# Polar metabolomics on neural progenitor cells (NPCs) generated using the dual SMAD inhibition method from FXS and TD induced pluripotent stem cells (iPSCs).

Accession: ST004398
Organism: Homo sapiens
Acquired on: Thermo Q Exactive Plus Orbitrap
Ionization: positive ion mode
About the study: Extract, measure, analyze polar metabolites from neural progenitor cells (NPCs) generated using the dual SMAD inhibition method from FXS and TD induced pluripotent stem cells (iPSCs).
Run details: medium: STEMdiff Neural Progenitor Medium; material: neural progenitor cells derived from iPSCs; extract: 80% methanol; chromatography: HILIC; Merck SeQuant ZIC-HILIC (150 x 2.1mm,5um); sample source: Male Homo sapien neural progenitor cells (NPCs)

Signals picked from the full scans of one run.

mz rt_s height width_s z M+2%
142.948 742 6.7e5 79 - -
251.160 743 1.4e6 22 1 -
84.081 750 3.3e6 7 1 -
74.097 755 6.4e6 42 - -
246.181 755 1.4e6 20 1 -
191.103 755 7.2e5 19 - -
322.077 756 2.7e7 11 1 2
367.134 756 1.4e7 10 1 3
344.058 756 1.2e7 11 1 2
84.081 756 3.7e6 14 1 -
665.128 756 2.6e6 9 1 6
304.066 756 2.5e6 11 1 -
360.032 756 1.9e6 11 1 6
148.116 756 1.4e6 20 - -
468.182 756 1.3e6 11 1 -
100.112 756 9.3e5 6 - -
276.071 756 7.5e5 11 1 -
147.113 757 2.0e7 20 1 -
130.086 757 1.0e7 20 1 -
74.097 757 6.5e6 10 - -
72.081 763 1.9e6 32 - -
100.112 763 8.8e5 20 - -
131.086 768 1.2e6 10 - -
111.092 780 1.2e6 19 - -
130.159 782 3.0e6 7 - -
87.045 783 1.3e6 7 - -
100.112 785 8.9e5 10 - -
175.119 786 1.1e8 30 1 -
72.081 786 1.6e6 6 - -
74.061 786 6.9e5 20 - -
197.101 788 1.8e6 23 - -
87.045 788 1.3e6 24 - -
219.109 788 1.2e6 23 - -
158.092 788 7.5e5 30 1 -
175.111 789 6.9e5 27 - -
176.116 790 1.5e6 31 - -
130.098 790 7.0e5 26 - -
72.081 793 1.7e6 7 - -
100.112 793 8.3e5 7 - -
100.112 800 8.3e5 11 - -
